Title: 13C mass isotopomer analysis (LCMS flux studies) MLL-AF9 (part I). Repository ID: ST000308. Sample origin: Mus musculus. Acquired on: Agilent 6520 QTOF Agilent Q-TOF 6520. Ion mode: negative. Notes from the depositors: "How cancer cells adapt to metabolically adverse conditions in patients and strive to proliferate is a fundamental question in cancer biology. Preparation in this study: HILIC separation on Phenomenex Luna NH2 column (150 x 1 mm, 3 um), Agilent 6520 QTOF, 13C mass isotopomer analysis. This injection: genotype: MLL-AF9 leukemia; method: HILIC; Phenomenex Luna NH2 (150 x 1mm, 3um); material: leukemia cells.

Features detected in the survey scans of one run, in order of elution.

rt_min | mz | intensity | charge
9.55 | 445.226 | 1.3e3 | -
9.55 | 696.176 | 1.3e3 | -
9.56 | 759.500 | 6.0e3 | -
9.56 | 674.483 | 1.3e3 | -
9.58 | 503.096 | 2.0e3 | -
9.60 | 256.091 | 2.1e3 | -
9.63 | 943.512 | 2.0e3 | -
9.63 | 326.035 | 1.8e3 | -
9.65 | 846.640 | 1.5e3 | -
9.65 | 782.527 | 1.4e3 | -
9.66 | 695.174 | 2.2e3 | -
9.66 | 848.648 | 1.3e3 | -
9.68 | 466.144 | 1.6e3 | -
9.68 | 129.089 | 1.6e3 | -
9.68 | 256.235 | 1.5e3 | -
9.70 | 834.529 | 3.5e3 | -
9.70 | 272.004 | 2.9e3 | -
9.70 | 666.598 | 1.4e3 | -
9.71 | 344.145 | 1.7e3 | -
9.73 | 116.034 | 1.7e3 | -
9.75 | 176.050 | 2.0e3 | -
9.75 | 599.243 | 1.7e3 | 1
9.76 | 444.131 | 5.5e3 | 1
9.78 | 248.043 | 1.2e3 | -
9.81 | 249.028 | 5.6e3 | -
9.85 | 868.409 | 2.5e3 | 1
9.85 | 331.110 | 1.6e3 | -
9.86 | 515.275 | 1.2e3 | -
9.86 | 868.572 | 1.2e3 | 1
9.91 | 271.156 | 1.8e3 | -
9.91 | 523.109 | 1.8e3 | -
9.93 | 762.553 | 1.8e3 | -
9.95 | 465.140 | 3.6e3 | -
9.95 | 368.245 | 1.8e3 | -
9.96 | 219.097 | 1.8e3 | -
9.96 | 666.594 | 1.3e3 | -
9.96 | 697.173 | 1.3e3 | -
9.96 | 276.048 | 1.3e3 | -
9.98 | 111.014 | 1.7e3 | -
9.98 | 999.483 | 1.3e3 | 1
10.00 | 173.056 | 5.9e3 | -
10.00 | 820.622 | 1.6e3 | -
10.01 | 140.011 | 6.0e3 | -
10.01 | 754.547 | 1.6e3 | -
10.01 | 304.063 | 1.5e3 | -
10.01 | 444.233 | 1.2e3 | -
10.03 | 289.061 | 2.0e3 | -
10.05 | 522.108 | 3.3e3 | -
10.05 | 998.479 | 2.2e3 | -
10.06 | 274.050 | 2.7e3 | -
10.06 | 451.085 | 2.2e3 | -
10.06 | 185.056 | 1.9e3 | -
10.06 | 256.090 | 1.8e3 | -
10.06 | 393.277 | 1.6e3 | -
10.06 | 763.556 | 1.4e3 | -
10.08 | 501.098 | 4.3e3 | -
10.08 | 399.051 | 3.3e3 | -
10.10 | 249.029 | 6.2e3 | -
10.10 | 134.046 | 2.7e3 | -
10.10 | 429.102 | 1.8e3 | -
10.10 | 571.496 | 1.8e3 | -
10.10 | 152.995 | 1.2e3 | -
10.11 | 219.094 | 1.9e3 | -
10.11 | 205.082 | 1.2e3 | -
10.13 | 465.142 | 3.7e3 | -
10.13 | 684.593 | 1.5e3 | -
10.13 | 194.032 | 1.3e3 | -
10.15 | 715.511 | 3.0e3 | -
10.15 | 285.100 | 2.2e3 | -
10.16 | 772.525 | 1.8e3 | -
10.16 | 356.103 | 1.7e3 | -
10.16 | 296.079 | 1.6e3 | -
10.18 | 334.056 | 2.9e3 | -
10.18 | 256.093 | 1.8e3 | -
10.18 | 445.222 | 1.2e3 | -
10.20 | 636.215 | 4.4e3 | -
10.21 | 714.506 | 6.0e3 | -
10.21 | 383.113 | 4.2e3 | -
10.21 | 503.096 | 1.9e3 | -
10.21 | 776.406 | 1.5e3 | 1
10.23 | 204.069 | 1.3e3 | -
10.25 | 466.144 | 1.8e3 | -
10.26 | 195.031 | 1.2e3 | -
10.28 | 388.131 | 2.0e3 | -
10.28 | 334.061 | 1.9e3 | -
10.28 | 423.091 | 1.8e3 | -
10.30 | 580.078 | 1.7e3 | -
10.30 | 329.091 | 1.6e3 | -
10.30 | 237.086 | 1.3e3 | -
10.31 | 193.045 | 1.4e3 | -
10.31 | 790.566 | 1.2e3 | -
10.35 | 219.096 | 2.2e3 | -
10.35 | 580.079 | 1.6e3 | -
10.35 | 816.570 | 1.2e3 | -
10.36 | 327.031 | 4.9e3 | 1
10.36 | 748.521 | 1.7e3 | -
10.38 | 271.155 | 2.3e3 | -
10.38 | 401.048 | 1.7e3 | -
10.38 | 331.106 | 1.7e3 | -
10.40 | 581.073 | 2.2e3 | -
